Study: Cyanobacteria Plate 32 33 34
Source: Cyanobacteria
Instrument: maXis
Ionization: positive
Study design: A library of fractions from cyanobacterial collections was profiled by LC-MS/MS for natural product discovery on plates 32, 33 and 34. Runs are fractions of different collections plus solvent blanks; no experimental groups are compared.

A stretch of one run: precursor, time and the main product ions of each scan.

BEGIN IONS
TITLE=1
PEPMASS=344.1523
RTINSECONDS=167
106.0311 60
111.0425 55
133.0979 57
140.1124 71
172.1349 56
185.1150 999
232.1521 120
264.0766 86
303.2243 63
313.2120 55
329.2015 122
END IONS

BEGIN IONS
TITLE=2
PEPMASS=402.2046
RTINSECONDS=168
105.0699 93
135.0229 80
152.0491 999
153.0468 80
154.0462 64
157.0980 72
185.1129 95
189.1641 52
217.1566 67
288.1368 54
341.1273 63
369.1958 52
370.1749 108
402.2054 526
END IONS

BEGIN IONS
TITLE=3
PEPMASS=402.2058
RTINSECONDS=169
112.0260 55
134.1052 53
135.0211 58
136.0600 49
152.0490 999
153.0885 85
154.0460 47
157.0996 48
161.0965 56
175.1130 62
189.1618 47
217.1550 65
387.2319 196
402.2044 929
END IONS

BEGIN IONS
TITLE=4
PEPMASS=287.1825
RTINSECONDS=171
254.0760 86
285.2798 66
287.1826 999
END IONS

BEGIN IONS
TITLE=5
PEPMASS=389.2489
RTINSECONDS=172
114.1268 107
135.0236 45
152.0487 642
154.0445 61
185.1145 41
354.2213 27
356.1992 42
387.2377 45
387.2827 47
389.2506 999
END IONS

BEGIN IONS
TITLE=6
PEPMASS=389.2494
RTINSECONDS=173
114.1275 60
135.0216 50
152.0492 647
153.0491 36
154.0446 40
387.2876 60
389.2509 999
END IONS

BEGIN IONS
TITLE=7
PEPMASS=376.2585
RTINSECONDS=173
136.0636 81
149.0683 56
152.0455 65
154.0459 66
188.0554 71
198.1232 58
245.2010 999
246.2017 90
374.2128 92
376.2581 872
END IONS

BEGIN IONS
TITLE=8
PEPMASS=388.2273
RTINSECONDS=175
135.0220 44
152.0493 999
388.2273 298
END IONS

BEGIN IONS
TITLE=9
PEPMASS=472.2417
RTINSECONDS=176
152.0485 549
153.0485 45
169.0470 65
172.0948 63
238.0825 56
283.2427 154
300.1380 62
336.1493 63
344.1958 127
376.2284 60
455.3189 79
460.7206 43
470.2754 62
472.2411 999
END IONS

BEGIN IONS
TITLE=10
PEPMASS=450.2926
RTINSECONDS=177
121.0611 49
134.0595 42
149.0842 63
164.1068 999
165.1098 100
292.1515 136
320.1485 580
321.1525 122
433.2300 165
434.2373 42
447.2919 87
448.2940 61
450.2940 513
END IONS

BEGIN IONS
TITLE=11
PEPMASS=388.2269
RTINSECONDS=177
100.1122 60
135.0224 79
138.0911 151
152.0490 999
153.0504 61
154.1221 77
170.1187 88
188.0532 411
189.0573 69
205.0809 115
354.2183 48
370.2272 48
386.2464 60
388.2269 338
END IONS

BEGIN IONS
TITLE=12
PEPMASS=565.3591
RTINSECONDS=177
100.1120 247
101.1170 23
128.0702 93
140.0740 25
180.0996 49
207.1133 47
208.0968 198
209.0976 32
225.1218 101
228.1608 57
313.2503 39
341.2437 75
438.2576 31
565.3583 999
END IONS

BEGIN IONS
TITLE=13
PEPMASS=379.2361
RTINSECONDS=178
138.0916 135
170.1173 278
171.1488 302
185.1631 112
188.0528 999
189.0557 165
199.1437 159
205.0798 399
280.1700 134
331.1873 181
363.2206 514
363.7245 132
374.1890 105
379.2368 448
END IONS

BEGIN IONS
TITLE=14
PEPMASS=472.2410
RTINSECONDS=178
122.0539 121
135.0218 48
139.0759 71
152.0493 460
161.1182 66
163.0757 48
169.0473 71
222.1182 58
223.1273 95
283.2397 73
305.2077 76
344.1938 172
443.2662 77
472.2398 999
END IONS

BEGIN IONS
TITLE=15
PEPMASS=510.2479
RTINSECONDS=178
142.1243 330
150.0915 999
170.0963 306
170.1171 468
231.0807 169
232.1093 175
249.0914 200
250.1192 207
314.1184 270
407.7101 492
408.2143 206
421.7078 271
423.2117 210
510.2472 432
END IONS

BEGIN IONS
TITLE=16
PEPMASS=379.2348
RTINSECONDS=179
138.0909 114
154.1225 135
168.0775 73
170.1172 144
171.1491 314
188.0530 999
189.0551 188
199.1446 226
205.0796 448
280.1678 171
363.2235 300
363.7264 144
374.1892 75
379.2368 264
END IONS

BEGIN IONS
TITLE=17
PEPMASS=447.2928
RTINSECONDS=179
111.0421 10
121.0624 12
134.0617 14
149.0829 14
164.1074 235
165.1086 11
292.1557 32
320.1494 125
321.1559 24
412.2813 10
433.2319 54
434.2372 11
447.2928 999
END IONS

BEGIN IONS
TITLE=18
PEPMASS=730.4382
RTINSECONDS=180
100.1125 102
128.0708 80
228.1594 139
229.1625 42
267.1705 445
268.1746 88
271.2017 310
272.2027 42
299.1976 626
300.1991 116
301.1555 117
412.2812 473
413.2845 78
730.4390 999
END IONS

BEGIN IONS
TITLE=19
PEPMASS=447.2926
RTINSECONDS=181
164.1075 181
165.1107 23
199.1485 26
227.1437 36
292.1525 38
319.2458 20
320.1500 136
412.2829 79
413.2870 38
430.3048 42
431.2634 22
433.2332 57
445.2778 72
447.2935 999
END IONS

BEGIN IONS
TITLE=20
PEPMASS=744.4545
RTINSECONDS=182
114.1276 313
128.0720 35
267.1709 601
268.1731 94
281.1867 45
285.2170 434
286.2220 50
301.1543 86
313.2124 844
314.2146 150
319.1652 42
426.2963 459
427.3000 93
744.4551 999
END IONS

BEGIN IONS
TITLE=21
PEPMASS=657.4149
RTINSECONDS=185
100.1123 217
185.1648 110
210.1485 97
213.1597 87
340.2600 999
341.2625 173
439.3257 45
453.3435 514
454.3462 151
END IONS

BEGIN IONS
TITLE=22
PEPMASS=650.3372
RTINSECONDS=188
134.0969 87
168.1013 174
200.1284 436
216.1020 57
257.1857 85
279.1700 213
280.1729 50
285.1816 999
286.1832 157
446.2637 415
447.2674 139
650.3359 220
END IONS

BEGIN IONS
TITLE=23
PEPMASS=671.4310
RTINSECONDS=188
100.1126 478
199.1802 78
210.1492 70
227.1752 204
313.2491 54
354.2755 999
355.2785 223
398.2634 57
453.3416 67
467.3601 747
468.3616 235
END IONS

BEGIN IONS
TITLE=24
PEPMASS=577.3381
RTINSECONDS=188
114.0921 769
115.0939 108
128.0693 55
134.0966 46
142.0865 835
143.0903 95
204.1016 184
213.1604 999
214.1625 156
227.1752 193
365.1852 105
374.2411 85
464.2532 89
577.3391 136
END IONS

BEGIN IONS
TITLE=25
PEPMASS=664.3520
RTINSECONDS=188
168.1026 106
186.1126 92
214.1083 59
214.1442 470
215.1470 59
216.1018 63
271.2021 139
293.1860 90
299.1971 999
300.1993 157
460.2816 359
461.2845 143
664.3522 492
END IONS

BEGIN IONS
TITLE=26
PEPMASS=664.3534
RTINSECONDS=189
168.1021 168
186.1127 143
214.1080 85
214.1444 630
215.1469 75
216.1017 69
271.2016 128
293.1864 76
299.1970 999
300.2005 149
460.2811 417
461.2839 125
664.3530 448
END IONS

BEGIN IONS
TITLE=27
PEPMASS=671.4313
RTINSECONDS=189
100.1132 760
101.1155 51
142.0850 49
199.1811 110
210.1483 99
227.1764 326
340.2585 76
354.2755 999
355.2773 282
453.3427 429
454.3464 83
467.3595 602
468.3614 153
671.4315 54
END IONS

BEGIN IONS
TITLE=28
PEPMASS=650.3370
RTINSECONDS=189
134.0967 228
168.1015 163
200.1283 468
201.1308 86
214.1460 105
257.1840 93
279.1707 269
280.1733 56
285.1813 999
286.1843 172
315.1681 93
446.2654 560
447.2653 224
650.3343 232
END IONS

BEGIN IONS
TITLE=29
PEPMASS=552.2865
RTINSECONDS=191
170.1531 114
198.1487 136
208.1109 79
263.1139 53
291.1472 336
292.1509 61
293.1440 143
337.1345 103
345.1843 400
346.1882 84
355.1455 999
356.1468 165
357.1429 299
552.2852 146
END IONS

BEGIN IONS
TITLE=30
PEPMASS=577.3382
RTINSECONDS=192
114.0912 73
134.0961 955
135.0997 88
142.0864 118
204.1019 262
213.1596 110
334.1439 76
365.1855 999
366.1893 207
374.2435 823
375.2477 227
574.2692 92
575.2706 90
577.3358 73
END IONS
